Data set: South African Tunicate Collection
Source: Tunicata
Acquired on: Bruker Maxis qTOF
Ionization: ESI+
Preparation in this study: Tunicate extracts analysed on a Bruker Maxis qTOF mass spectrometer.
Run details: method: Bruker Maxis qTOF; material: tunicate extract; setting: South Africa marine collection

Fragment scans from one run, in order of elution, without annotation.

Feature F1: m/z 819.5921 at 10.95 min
819.5931 999
184.0740 297
817.5758 92
817.5287 85
816.5534 80
323.1177 50
815.5220 50
204.1537 43
196.0770 41
704.5157 40
756.5380 40
633.9122 40
277.1781 39
233.1790 38
305.8785 37
495.8826 36
682.8259 36
797.5171 35

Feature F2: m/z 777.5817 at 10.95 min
184.0737 999
777.5812 447
185.0776 113
775.5676 76
775.5185 58
774.5106 55
168.0771 41
773.5475 33
104.1084 32
124.9980 28
758.5572 27
249.1078 26
491.0054 26
704.5153 26
323.2594 25
420.2377 25
532.3622 25
87.9130 23

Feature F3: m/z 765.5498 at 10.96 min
184.0748 999
765.5604 336
623.5074 238
761.5800 186
763.5296 142
215.1793 122
217.1719 107
762.6215 99
624.5042 96
762.5763 95
421.2505 93
318.1688 84
168.0783 82
500.3768 78
420.2302 77
346.1657 75
388.2433 74
763.4319 74

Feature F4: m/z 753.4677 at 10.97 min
751.4548 999
753.4694 654
184.0745 136
750.5400 28
751.5867 26

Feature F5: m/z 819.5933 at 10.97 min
819.5958 999
184.0748 289
817.5422 63
185.0681 39
816.5139 38
759.4908 37
657.6031 33
817.4488 32
645.4373 30
233.1793 29
300.0562 29
351.2319 29
601.9244 29
785.8613 28
137.0675 28
694.4067 28
206.1107 27
291.2189 27

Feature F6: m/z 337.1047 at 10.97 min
337.1050 999
335.1732 114
335.2892 103
293.1785 97
258.2479 78
335.2278 72
256.2673 49

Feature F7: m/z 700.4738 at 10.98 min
700.4748 999
320.1469 386
697.6099 181
184.0731 176
641.4516 166
256.1340 150
640.4484 133
274.1459 129
528.3298 117
416.1983 99
696.6016 94
173.0626 91
698.6306 90
292.1598 88
285.2441 86
529.3391 86
636.4587 83
648.0256 82

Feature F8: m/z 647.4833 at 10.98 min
647.4846 999
337.1040 234
645.4656 216
645.4977 204
645.5618 105
644.3591 78
230.1581 75
621.9321 75
144.1011 73
147.1201 73
193.1113 73
170.0981 69
494.3030 69
224.1269 58
338.1039 58
629.5022 58
184.0764 55
311.2625 55

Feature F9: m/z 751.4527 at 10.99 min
751.4554 999
184.0749 64
749.5228 12
749.5667 12
168.0787 10
748.5191 9
174.1360 8
375.2385 7
609.5309 7
710.3758 7
748.5648 7
124.9980 7
390.2717 6
748.6211 6
482.2614 6
521.9839 6
187.1161 5
257.1465 5

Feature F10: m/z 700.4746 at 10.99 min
700.4755 999
640.4572 229
320.1491 201
274.1441 127
528.3254 118
256.1380 98
529.3369 96
641.4550 96
588.3470 90
302.1395 85
261.1129 68
698.6219 68
416.2066 61
317.1781 58
697.6179 55
184.0749 55
378.2843 52
696.6162 49

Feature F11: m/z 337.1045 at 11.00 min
337.1062 999
335.3293 77
321.3091 53
171.0410 51
226.1359 50
209.1973 49
335.1934 44
335.2256 42
317.2925 40
334.3033 36
335.3005 36

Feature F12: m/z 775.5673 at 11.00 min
775.5698 999
184.0741 969
773.4944 130
109.0999 63
168.0775 61
185.0765 58
773.5988 57
196.0735 57
772.6274 51
455.2372 50
771.4997 50
772.4919 48
327.2949 41
115.0750 40
119.0905 40
239.1295 40
100.9927 37
433.2695 37

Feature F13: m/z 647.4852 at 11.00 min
647.4843 999
645.4806 238
644.4652 90
109.1029 81
628.4525 76
360.0849 74
443.7643 72
241.1636 70
412.7618 70
337.1063 69
600.5153 69
645.3813 64
645.6287 58
335.2034 56
365.3100 51
280.1553 47
645.5544 47
353.2556 46

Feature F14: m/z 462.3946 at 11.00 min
462.3925 999
460.4091 122
445.3869 114
459.3806 84
444.3917 83
223.2027 80
94.0664 79
98.0997 77
122.0583 75
441.3362 67
164.0648 63
109.0988 61
446.3764 53
460.3568 53

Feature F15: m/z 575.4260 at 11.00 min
575.4286 999
291.1899 229
573.4218 196
555.4412 192
572.3904 165
572.5790 159
573.5613 132
557.5618 130
217.1766 119
257.3251 119
206.1821 111
321.1784 111
572.4307 107
262.1084 101
123.1194 99
428.3926 95
331.3126 93
260.2318 87

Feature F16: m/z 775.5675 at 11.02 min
775.5682 999
184.0744 719
773.4916 87
773.5325 46
772.6073 32
773.4199 32
185.0850 31
168.0807 30
771.4794 30
125.0011 29
744.6305 26
772.7167 24
265.1682 23
772.8970 23
297.2403 22
426.1989 22
114.8404 22
422.2420 21

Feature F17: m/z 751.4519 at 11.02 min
751.4560 999
184.0754 690
749.5125 203
359.2507 138
709.3724 110
586.5483 99
747.6445 96
711.3865 90
325.2743 85
427.3123 81
390.2773 80
168.0754 74
748.6201 74
185.0785 73
496.3449 73
500.2757 69
572.4619 67
383.2554 66

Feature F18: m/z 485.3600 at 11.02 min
485.3609 999
453.3301 126
483.2695 54
455.3346 51
454.3423 49
443.3293 43
382.3604 40
483.3979 40
218.1588 32
482.4321 30
109.1040 23
468.3829 23

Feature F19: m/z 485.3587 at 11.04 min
485.3618 999
453.3326 266
483.3492 120
454.3411 96
483.4404 95
168.8939 77
314.2820 75
482.3748 73
482.8294 69
483.3994 69
442.3879 67
130.0418 66
443.3261 58
482.2761 48
424.3239 45

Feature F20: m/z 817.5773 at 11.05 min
817.5773 999
184.0727 261
519.3575 97
813.5743 94
815.5312 85
185.0736 81
815.6376 68
286.1582 57
337.1085 57
652.8994 51
655.1576 51
801.4586 51
759.4982 48
469.3084 47
135.1185 45
282.2873 45
737.9426 44
279.1701 43

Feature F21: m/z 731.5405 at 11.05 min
731.5406 999
184.0740 452
728.5569 193
729.6606 124
561.3416 115
168.0776 98
135.1139 83
519.3615 79
428.2883 78
727.5669 72
729.4612 71
185.0821 69
729.5595 68
124.9971 63
581.5786 59
728.4941 59
173.1331 57
673.4774 51

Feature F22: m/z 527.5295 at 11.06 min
527.5302 999
305.2986 47
316.2884 28
331.3115 25
318.2973 23
135.0932 22
290.2704 20
317.2903 18
525.5109 14
107.0612 14
136.0912 13
345.3234 13
332.3121 12
443.4357 12
306.2985 12
429.4148 11
525.2943 11
292.2815 11

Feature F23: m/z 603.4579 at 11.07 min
603.4594 999
601.4547 247
600.4745 155
600.4241 99
601.5171 83
600.5871 78
488.3077 73
321.1319 71
378.1950 69
179.0765 66
222.2231 66
460.3985 64
108.0884 62
134.0987 62
569.4630 62
111.0511 60
225.0747 57
127.0400 51

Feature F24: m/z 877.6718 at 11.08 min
877.6703 999
874.5936 112
874.5564 104
873.6229 88
875.6210 80
520.3613 70
180.1026 69
270.2083 67
874.5734 63
184.0728 59
238.1463 55
227.2029 51
875.5421 51
866.5225 48
873.7673 48
874.7165 48
649.4551 42
512.2860 41

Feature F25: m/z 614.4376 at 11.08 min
614.4374 999
502.3121 202
503.3147 112
390.1883 109
612.5873 61
594.5803 48
612.4739 45
391.1831 41
446.2491 37
504.3127 35
166.1167 33
428.2384 31
407.0519 30
332.1808 28
612.4366 28
221.1837 28
206.1991 27
209.8074 27

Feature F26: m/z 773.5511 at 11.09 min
773.5519 999
184.0752 355
771.4843 189
771.5370 128
769.4616 78
770.6243 75
770.5234 65
772.0121 64
769.5615 57
764.8730 52
278.2207 49
503.9221 46
615.4516 45
126.8974 44
755.5522 39
770.4611 38
323.1109 37
332.1870 37

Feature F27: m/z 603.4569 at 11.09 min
603.4597 999
601.4532 175
600.6034 117
600.4385 92
592.4326 56
378.1951 54
502.4186 54
395.2657 53
426.4110 53
601.6071 53
150.1338 53
291.1917 48
243.1146 47
133.1042 46
582.5201 44
540.4335 41
587.5131 40
601.7899 36

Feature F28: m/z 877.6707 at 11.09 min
877.6758 999
184.0746 153
873.5521 77
874.1094 77
373.7065 75
875.6447 69
874.6235 66
708.4038 65
311.2918 64
875.5868 63
875.1067 62
484.8727 60
297.3407 59
309.1778 59
227.2214 57
614.4123 57
717.6011 55
309.2978 53

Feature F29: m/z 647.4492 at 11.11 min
647.4521 999
535.3250 188
536.3248 107
423.1985 88
405.1927 61
537.3292 56
645.4879 44
337.1039 39
517.3140 38
644.4827 37
522.3290 36
161.1257 36
348.2802 36
277.2132 33
130.1236 30
424.2011 29
520.3356 28
644.5599 28

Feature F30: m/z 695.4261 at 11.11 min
695.4283 999
691.5037 63
692.5134 49
693.4745 38
693.5104 32
692.5980 26
693.5988 23
184.0731 21
428.3489 19
539.8732 19
185.1323 17
262.2503 16
191.1430 16
464.3672 16
553.3384 15
229.1304 15
152.0580 15
175.0846 15

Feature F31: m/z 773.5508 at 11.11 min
773.5527 999
184.0753 182
770.5830 127
771.4780 113
771.5788 103
168.0723 82
365.1346 68
331.2433 65
756.5372 63
185.0756 56
175.1330 55
591.5182 54
769.5354 54
415.2474 52
266.1763 51
702.5378 49
261.2415 46
770.4772 44

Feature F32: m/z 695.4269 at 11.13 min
695.4266 999
693.4786 149
692.5062 113
693.4969 104
691.5076 75
693.6080 75
692.6690 59
664.5121 57
693.4162 51
298.2160 43
400.3232 43
506.3875 40
311.2601 40
444.4012 40
464.3716 39
297.1924 38
261.1054 34
678.6144 33

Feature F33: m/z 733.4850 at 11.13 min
733.4799 999
184.0745 655
729.5258 344
168.0793 268
730.5352 237
152.0580 222
731.5343 222
673.4667 200
561.3391 156
621.4005 140
279.0826 133
716.5765 124
185.0796 101
327.2445 94
562.3445 90
581.5746 87
369.7496 86
674.4647 81

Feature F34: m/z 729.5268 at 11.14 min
729.5280 999
184.0725 574
727.5659 174
727.5090 109
561.3420 93
727.4854 89
581.5735 72
262.2540 71
337.0977 70
673.4681 68
388.2033 65
727.4702 65
229.1184 62
185.0761 61
674.4608 59
726.4686 59
548.5026 58
562.3525 51

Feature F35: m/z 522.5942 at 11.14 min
522.5955 999
520.4350 118
520.3524 83
519.3635 83
520.3899 83
168.1789 79
270.3228 79
316.2822 70
361.1574 57
126.0966 56
135.1176 51
298.3613 51
305.8250 48
481.2836 45
507.3776 39
223.2180 38
370.3328 38
503.3218 36

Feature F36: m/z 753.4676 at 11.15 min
753.4704 999
711.3810 610
709.3784 433
710.3839 354
712.3823 310
184.0751 294
750.5433 203
751.5839 115
751.4626 74
749.5474 68
713.3809 67
337.1091 57
388.2059 55
365.1400 52
185.0790 50
751.5364 50
695.3453 49
499.4455 49

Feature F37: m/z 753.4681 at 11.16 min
709.3828 999
753.4684 808
711.3807 785
710.3832 678
712.3820 395
184.0731 345
693.3431 122
751.5291 97
387.2046 92
713.3817 74
750.5437 74
751.6292 64
653.3199 51
587.5449 47
714.3842 46
471.1553 44
282.1894 43
141.1278 42

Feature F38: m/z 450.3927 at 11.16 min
450.3912 999
280.2517 127
296.2927 96
191.1488 91
447.3531 88
195.1788 84
117.0635 83
252.2841 80
95.0470 78
136.1081 72
348.3563 65
448.3805 62
447.2921 56
255.1687 52
270.2741 52

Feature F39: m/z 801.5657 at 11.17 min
801.5654 999
184.0742 663
798.6573 176
799.5380 171
500.2895 145
338.1310 126
125.0049 124
146.9832 107
619.4769 104
216.0616 92
271.1969 92
457.3617 91
725.5092 91
243.1197 85
613.4609 85
798.5150 84
227.1961 82
284.1707 82

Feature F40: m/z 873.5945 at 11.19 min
873.5964 999
309.2776 354
869.6440 163
871.6899 156
870.6609 133
353.3017 130
407.3214 111
310.2864 109
635.4011 109
255.1509 106
312.6675 106
476.2351 96
813.5398 96
869.7651 91
253.1011 87
871.6254 87
859.6529 80
870.5801 80

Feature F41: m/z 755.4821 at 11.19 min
711.3787 999
712.3835 649
755.4852 368
753.4730 314
710.3804 299
713.3859 199
184.0740 169
752.5550 69
695.3528 61
696.3406 50
709.3787 47
655.3094 42
607.5915 39
752.4614 39
751.5275 38
253.0681 37
611.4977 36
694.3514 36

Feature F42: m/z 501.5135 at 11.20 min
501.5149 999
305.2973 108
290.2709 99
306.2977 34
291.2772 23
135.0910 22
485.4949 17
279.2835 15
319.3049 15
276.2540 15
318.3059 14
248.1942 13
277.2629 13
121.0745 11
188.1409 11
499.4633 11
307.3022 11
457.2710 11

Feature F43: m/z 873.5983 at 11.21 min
873.6038 999
309.2787 586
871.6110 263
394.3558 213
870.6818 176
586.3785 172
871.1182 163
184.0748 139
265.2655 135
686.9800 126
213.1626 124
291.2036 124
870.6171 122
871.5222 111
233.1930 106
604.9703 102
870.5457 91
310.2757 89

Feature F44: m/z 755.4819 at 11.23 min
711.3826 999
712.3831 564
710.3856 332
753.4716 195
713.3882 147
755.4845 122
695.3478 56
184.0738 53
714.3902 42
709.3847 35
696.3511 34
751.4143 22
694.3525 21
647.4489 20

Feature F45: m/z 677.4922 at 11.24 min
677.4969 999
675.4753 166
675.5682 164
496.2737 98
131.0873 93
190.1631 86
193.1559 84
184.0738 83
674.0938 76
286.8728 72
674.4674 72
674.5271 72
307.2073 71
365.1352 71
137.1362 68
264.8612 67
549.4123 67
277.2756 63

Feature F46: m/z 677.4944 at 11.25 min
677.4989 999
675.5027 165
675.4626 163
381.1401 107
337.1147 106
131.0883 100
325.0754 99
184.0759 91
233.0777 88
674.4441 85
304.9510 77
149.0953 71
281.1814 63
330.8958 63
122.9080 60
503.3268 57
547.4896 57
674.4872 56

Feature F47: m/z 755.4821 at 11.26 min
711.3818 999
712.3829 482
710.3854 270
713.3851 191
755.4901 83
753.4736 51
695.3491 49
696.3520 46
714.3854 32
184.0749 28
709.3847 21
654.3152 20

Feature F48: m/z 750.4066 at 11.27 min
709.3811 999
711.3817 433
710.3835 422
712.3817 157
693.3459 35
713.3878 31

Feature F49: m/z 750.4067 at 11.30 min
709.3815 999
711.3812 527
710.3841 463
712.3824 203
693.3480 40
713.3834 37
695.3452 21

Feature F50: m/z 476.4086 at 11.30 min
476.4117 999
474.4703 207
473.3519 132
474.3954 95
220.1700 94
474.3794 82
95.0875 79
292.3035 78
381.7766 75
474.3456 71
270.2766 70
119.0868 67
280.1894 67
458.3855 50

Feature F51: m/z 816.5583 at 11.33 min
816.5587 999
305.1030 385
323.1129 375
814.5541 324
287.0872 322
756.5430 312
231.1010 300
259.0953 294
293.1725 260
184.0750 215
813.5599 197
645.4255 165
360.1475 163
754.5212 163
362.1595 155
363.1579 155
759.5155 153
281.1052 151

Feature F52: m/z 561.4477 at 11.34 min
561.4505 999
559.3983 77
558.4478 74
559.4417 65
299.3059 64
310.3087 57
157.0945 55
217.1943 49
559.5165 46
556.3559 45
144.0750 44
543.4833 43
252.0936 42
175.1492 35
160.0808 31
282.2694 31

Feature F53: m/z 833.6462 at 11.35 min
833.6467 999
831.5746 124
831.6425 104
830.5381 92
829.5767 87
124.0793 73
162.1296 72
707.0791 71
830.6679 68
779.6024 67
830.5975 67
397.3036 63
829.5054 58
337.1055 55
184.0733 54
311.2895 50
670.6558 47
815.5662 46

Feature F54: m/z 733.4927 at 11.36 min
733.4889 999
731.5300 172
184.0754 122
235.0971 116
581.5708 83
731.6134 83
621.3572 72
699.4865 64
730.5212 60
281.0979 50
109.1000 49
152.0555 49
721.6168 49
731.9700 48
151.8397 47
189.1686 47
431.9337 46
477.2986 46

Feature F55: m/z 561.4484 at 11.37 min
561.4532 999
559.4298 33
310.3107 23
559.5298 22
559.6296 21
457.2849 20
499.8323 19
210.1222 18
318.1639 18
558.4410 18
157.0898 17
277.2108 16
319.3110 14
543.4664 13
161.1372 13
132.0797 12
531.4269 12
305.2947 11

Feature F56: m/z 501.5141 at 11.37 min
501.5164 999
499.3782 515
305.2968 171
467.3537 105
290.2714 95
318.3080 44
291.2731 36
468.3492 32
498.4165 31
319.3111 29
499.2787 28
306.3033 25
279.2801 22
499.4558 21
277.2660 20
469.3665 20
499.5095 19
207.1404 16

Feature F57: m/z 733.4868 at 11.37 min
733.4877 999
279.0884 133
730.5240 110
621.3636 105
673.4720 90
207.0994 81
184.0738 80
235.0979 70
562.3443 64
217.0844 56
622.3746 53
678.4626 52
675.4807 50
731.5166 50
233.0839 48
731.6586 48
200.1195 41
582.5894 41

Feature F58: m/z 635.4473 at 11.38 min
635.4518 999
633.4354 535
523.3247 192
311.3121 92
632.5057 87
632.4578 80
579.3954 74
524.3281 69
337.1100 65
411.1984 64
577.3705 64
265.0653 60
611.3751 60
332.2272 53
521.3039 51
621.6139 46
393.1862 37
602.5667 37

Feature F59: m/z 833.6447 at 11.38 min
833.6483 999
184.0778 99
829.5707 73
117.0895 72
830.5926 60
773.5118 48
527.2967 47
560.4033 46
312.1197 45
812.6226 43
831.5716 43
311.2244 42
353.2277 42
830.5463 38
831.6175 32
671.6518 29

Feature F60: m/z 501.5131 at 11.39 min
501.5148 999
499.3775 424
305.2964 150
467.3516 80
290.2721 62
468.3497 53
270.2395 36
292.2789 32
306.2969 32
498.4189 24
288.2685 24
135.0919 22
497.4176 22
277.2589 21
319.3037 20
291.2713 20
499.4627 20
191.0689 19

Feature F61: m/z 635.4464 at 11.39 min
635.4515 999
633.4398 456
522.3086 106
523.3293 106
632.4758 103
632.6030 64
157.0820 61
462.0091 61
175.1147 59
409.2541 57
524.3217 50
633.6100 49
467.2744 46
410.2910 43
521.3055 43
449.2515 39
353.2353 39

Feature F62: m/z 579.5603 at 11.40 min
579.5624 999
577.4014 135
576.4344 101
563.4725 99
331.3156 96
359.3343 91
371.3461 74
294.2420 72
298.3156 70
483.3415 70
131.0936 65
270.2337 63
122.0968 61
345.3220 58
203.1538 56
439.4061 49
311.2897 48
344.3249 47

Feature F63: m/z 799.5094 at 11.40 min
799.5099 999
184.0725 210
756.3652 126
796.6182 105
733.5050 104
796.5722 89
259.1308 80
175.1331 79
770.4500 73
252.2713 71
330.2194 70
240.0592 69
337.1011 67
185.0754 60
260.1615 55
381.2468 55
547.3209 54
797.4791 54

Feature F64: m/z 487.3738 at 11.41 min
487.3756 999
455.3477 143
456.3496 72
457.3536 36
381.3113 26
485.3619 25
387.2371 23
346.3235 23
484.3852 23
447.3680 21
429.3843 19
309.3016 18
470.4113 16

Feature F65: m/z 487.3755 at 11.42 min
487.3767 999
455.3479 186
456.3542 56
485.3447 27
457.3514 19
235.1264 17
485.3782 15
346.2081 12
291.3013 12
484.3492 11
249.1767 10
455.4143 9
459.3385 8

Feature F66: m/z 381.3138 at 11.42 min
381.3154 999
253.1620 97
365.3283 94
379.3624 93
228.1457 91
215.1365 87
227.1452 87
225.1287 84
379.2142 81
161.1305 78
117.0954 77
158.1605 70
255.1722 67
171.1174 66
268.1790 65
303.1268 64
159.1131 62
211.1464 61

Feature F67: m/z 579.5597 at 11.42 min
579.5569 999
577.4088 153
577.5461 89
399.3772 80
425.3935 75
576.4003 74
359.3347 70
577.4525 65
123.1238 54
96.0791 53
427.2705 53
563.4631 48
577.3403 48
550.4484 46
331.3115 44
576.5837 43
564.4545 41
357.3281 40

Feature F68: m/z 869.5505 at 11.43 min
869.5533 999
866.6100 57
867.6364 45
184.0718 37
865.6039 36
175.1486 31
328.2367 31
163.1005 29
294.2107 29
240.1820 26
866.7170 26
195.1727 26
764.5640 26
867.5642 26
866.0826 21
578.5128 19

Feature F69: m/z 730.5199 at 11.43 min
279.0857 999
730.5209 742
673.4638 654
561.3408 464
207.1014 418
297.0956 354
618.3899 260
233.0832 244
235.0979 231
674.4699 204
621.3571 198
728.5042 193
184.0750 192
353.1579 183
215.0683 179
261.0761 179
562.3339 158
619.3881 149

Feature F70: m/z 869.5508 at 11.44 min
869.5535 999
553.3905 263
866.6255 84
866.0867 70
313.1808 66
554.3979 54
867.6265 49
265.2005 46
866.5822 46
184.0762 45
865.6419 42
309.2779 36
867.5657 36
483.3269 32
173.1345 31
174.1397 31
531.4022 31

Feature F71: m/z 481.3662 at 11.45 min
481.3664 999
478.4140 95
95.0915 67
263.1124 67
479.3756 55

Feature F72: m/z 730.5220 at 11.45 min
279.0865 999
730.5244 697
673.4641 357
297.0981 347
728.5071 224
561.3384 218
261.0793 204
727.5560 186
233.0807 177
205.0883 170
618.3917 162
621.3604 162
207.1033 142
280.0835 142
674.4667 139
581.5654 127
189.0956 123
215.0729 109

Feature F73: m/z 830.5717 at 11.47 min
830.5717 999
828.5553 980
309.2786 355
828.7006 234
295.1209 215
768.5411 192
334.1698 166
656.4045 150
658.4353 148
260.1670 143
554.3869 135
770.5673 134
302.1757 118
328.1552 115
718.4521 113
720.4460 110
310.2962 106
332.1444 100

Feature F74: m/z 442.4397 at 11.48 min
442.4408 999
440.4206 168
230.1879 46
